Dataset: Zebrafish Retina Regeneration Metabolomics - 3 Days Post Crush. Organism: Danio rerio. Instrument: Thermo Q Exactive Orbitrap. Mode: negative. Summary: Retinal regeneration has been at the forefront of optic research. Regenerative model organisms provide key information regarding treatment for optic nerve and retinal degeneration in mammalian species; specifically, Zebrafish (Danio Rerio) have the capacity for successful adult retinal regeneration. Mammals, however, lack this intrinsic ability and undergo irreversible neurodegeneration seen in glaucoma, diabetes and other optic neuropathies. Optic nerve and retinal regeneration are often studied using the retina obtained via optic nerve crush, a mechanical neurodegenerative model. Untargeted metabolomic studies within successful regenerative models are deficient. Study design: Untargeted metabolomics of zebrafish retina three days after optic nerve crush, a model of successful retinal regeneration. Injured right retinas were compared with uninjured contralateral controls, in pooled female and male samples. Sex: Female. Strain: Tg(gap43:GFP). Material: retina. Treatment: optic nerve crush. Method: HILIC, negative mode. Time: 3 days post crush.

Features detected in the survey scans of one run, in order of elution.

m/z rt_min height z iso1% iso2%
512.839 11.58 1.9e5 1 38 26
436.859 11.58 9.5e4 - - -
392.852 11.58 5.1e4 - - -
371.923 11.58 4.7e4 - - -
368.861 11.58 3.5e4 - - -
313.907 11.58 2.9e4 - - -
472.826 11.58 2.4e4 - - -
158.934 11.60 7.8e4 - - -
205.160 11.60 3.9e4 - - -
450.821 11.60 3.7e4 - - -
87.717 11.60 2.2e4 - - -
573.806 11.61 5.4e4 - - -
316.925 11.61 4.9e4 - - -
186.158 11.61 4.0e4 - - -
170.833 11.61 3.9e4 - - -
132.899 11.61 3.1e4 - - -
234.929 11.63 9.7e4 - - -
147.029 11.63 4.5e4 - - -
654.810 11.63 4.3e4 - - -
295.888 11.63 4.2e4 - - -
166.012 11.65 3.6e4 - - -
74.032 11.65 3.3e4 - - -
452.927 11.65 3.1e4 - - -
163.840 11.67 3.7e4 - - -
191.092 11.67 3.6e4 - - -
247.171 11.67 3.2e4 - - -
92.927 11.67 2.8e4 - - -
375.895 11.68 7.5e4 - - -
471.828 11.68 4.6e4 - - -
372.921 11.68 4.6e4 - - -
221.182 11.68 3.6e4 - - -
139.944 11.68 3.0e4 - - -
161.045 11.68 2.5e4 - - -
116.079 11.70 5.4e4 - - -
336.796 11.70 4.0e4 - - -
334.939 11.72 1.8e5 1 26 18
350.851 11.72 8.7e4 - - -
374.950 11.72 6.7e4 - - -
232.919 11.72 3.9e4 - - -
410.818 11.72 3.8e4 - - -
294.950 11.72 3.6e4 - - -
183.102 11.72 3.5e4 - - -
310.893 11.72 3.0e4 - - -
498.971 11.72 2.9e4 - - -
452.873 11.74 9.7e4 - - -
339.797 11.74 5.1e4 - - -
342.799 11.74 5.0e4 - - -
278.931 11.74 4.4e4 - - -
334.994 11.74 3.7e4 - - -
87.019 11.74 3.4e4 - - -
161.942 11.74 3.2e4 - - -
235.921 11.75 6.5e4 - - -
117.925 11.75 6.1e4 - - -
197.154 11.75 4.4e4 - - -
352.848 11.75 4.0e4 - - -
396.765 11.75 3.6e4 - - -
137.891 11.75 3.3e4 - - -
208.098 11.75 3.0e4 - - -
310.957 11.77 1.7e5 - - -
161.942 11.77 4.6e4 - - -
130.095 11.77 4.2e4 - - -
88.003 11.77 3.1e4 - - -
338.965 11.77 2.8e4 - - -
166.014 11.79 1.3e5 - - -
162.111 11.79 5.6e4 - - -
258.958 11.79 4.6e4 - - -
190.859 11.79 3.9e4 - - -
476.909 11.79 3.8e4 - - -
438.687 11.79 3.8e4 - - -
136.016 11.79 3.5e4 - - -
131.019 11.79 3.3e4 - - -
136.936 11.79 3.3e4 - - -
132.899 11.79 3.3e4 - - -
134.017 11.81 1.8e5 - - -
243.900 11.81 4.7e4 - - -
176.082 11.81 4.1e4 - - -
316.891 11.81 3.6e4 - - -
282.252 11.81 3.5e4 - - -
215.859 11.81 3.5e4 - - -
116.914 11.82 7.8e4 - - -
141.020 11.82 5.7e4 - - -
136.998 11.82 3.9e4 - - -
158.090 11.82 3.0e4 - - -
80.916 11.84 2.0e5 - - -
315.928 11.84 9.2e4 - - -
257.961 11.84 6.3e4 - - -
294.896 11.84 4.7e4 - - -
170.090 11.84 4.5e4 - - -
119.975 11.84 4.0e4 - - -
180.956 11.84 3.9e4 - - -
143.034 11.84 3.9e4 - - -
174.954 11.86 1.8e5 - - -
196.994 11.86 1.4e5 - - -
292.881 11.86 3.9e4 - - -
105.045 11.86 3.5e4 - - -
294.943 11.88 1.3e5 - - -
141.923 11.88 1.1e5 - - -
147.029 11.88 7.0e4 - - -
317.903 11.88 5.6e4 - - -
254.907 11.88 3.9e4 - - -
130.058 11.88 3.8e4 - - -
293.946 11.89 1.9e5 - - -
316.983 11.89 1.0e5 - - -
380.256 11.89 5.2e4 - - -
218.837 11.89 4.6e4 - - -
334.994 11.89 4.1e4 - - -
393.279 11.89 3.8e4 - - -
134.017 11.91 2.5e5 - - -
99.044 11.91 5.5e4 - - -
496.974 11.91 4.9e4 - - -
411.113 11.91 4.6e4 - - -
235.122 11.91 4.4e4 - - -
432.810 11.91 3.8e4 - - -
371.923 11.91 3.4e4 - - -
161.942 11.93 6.6e4 - - -
172.106 11.93 3.7e4 - - -
390.295 11.93 3.6e4 - - -
207.114 11.93 3.2e4 - - -
167.065 11.94 6.9e4 - - -
191.119 11.94 6.0e4 - - -
213.150 11.94 4.9e4 - - -
244.897 11.94 3.2e4 - - -
87.718 11.96 5.3e4 - - -
158.945 11.96 4.3e4 - - -
108.019 11.96 4.3e4 - - -
354.833 11.96 4.0e4 - - -
199.097 11.98 5.8e4 - - -
376.892 11.98 4.5e4 - - -
120.016 11.98 2.9e4 - - -
173.045 12.00 4.3e4 - - -
171.027 12.00 4.3e4 - - -
194.111 12.00 3.3e4 - - -
233.867 12.00 3.2e4 - - -
136.051 12.01 2.0e5 - - -
215.017 12.01 8.4e4 - - -
119.024 12.01 4.5e4 - - -
221.122 12.01 4.4e4 - - -
187.061 12.01 4.0e4 - - -
375.180 12.03 7.9e4 - - -
337.237 12.03 7.9e4 - - -
352.225 12.03 6.1e4 - - -
131.019 12.03 5.0e4 - - -
389.165 12.03 4.7e4 - - -
166.993 12.05 4.3e4 - - -
411.113 12.05 3.9e4 - - -
206.082 12.05 3.5e4 - - -
141.055 12.05 3.1e4 - - -
158.943 12.07 1.2e5 - - -
161.045 12.07 4.9e4 - - -
125.035 12.07 3.7e4 - - -
342.799 12.07 2.8e4 - - -
147.029 12.08 8.5e4 - - -
130.040 12.08 5.3e4 - - -
215.129 12.08 3.9e4 - - -
110.024 12.08 3.8e4 - - -
291.894 12.08 3.1e4 - - -
191.092 12.10 5.1e4 - - -
217.878 12.10 4.2e4 - - -
131.989 12.10 3.9e4 - - -
379.253 12.12 2.3e5 - - -
202.906 12.12 1.3e5 - - -
161.943 12.12 8.2e4 - - -
183.102 12.12 4.1e4 - - -
87.715 12.12 3.7e4 - - -
146.053 12.12 3.5e4 - - -
116.024 12.12 3.5e4 - - -
205.160 12.12 3.4e4 - - -
438.687 12.12 3.2e4 - - -
96.959 12.14 2.1e5 - - -
341.825 12.14 8.2e4 - - -
110.975 12.14 6.7e4 - - -
201.113 12.14 4.8e4 - - -
171.027 12.14 4.1e4 - - -
177.040 12.14 4.1e4 - - -
163.039 12.14 3.6e4 - - -
211.929 12.14 3.2e4 - - -
141.020 12.15 6.9e4 - - -
258.845 12.15 5.2e4 - - -
90.009 12.15 4.2e4 - - -
148.023 12.15 4.1e4 - - -
134.035 12.17 5.2e4 - - -
365.268 12.17 5.2e4 - - -
163.911 12.17 4.2e4 - - -
461.016 12.17 4.1e4 - - -
215.859 12.17 3.6e4 - - -
141.030 12.17 3.4e4 - - -
317.780 12.19 6.1e4 - - -
316.925 12.19 5.1e4 - - -
203.032 12.19 3.9e4 - - -
200.173 12.21 5.4e4 - - -
264.161 12.21 4.4e4 - - -
159.893 12.22 5.0e4 - - -
206.155 12.22 4.8e4 - - -
130.095 12.22 4.2e4 - - -
149.060 12.22 3.9e4 - - -
271.951 12.22 3.9e4 - - -
176.082 12.22 3.9e4 - - -
175.087 12.22 3.5e4 - - -
176.904 12.22 2.9e4 - - -
202.906 12.24 1.2e5 - - -
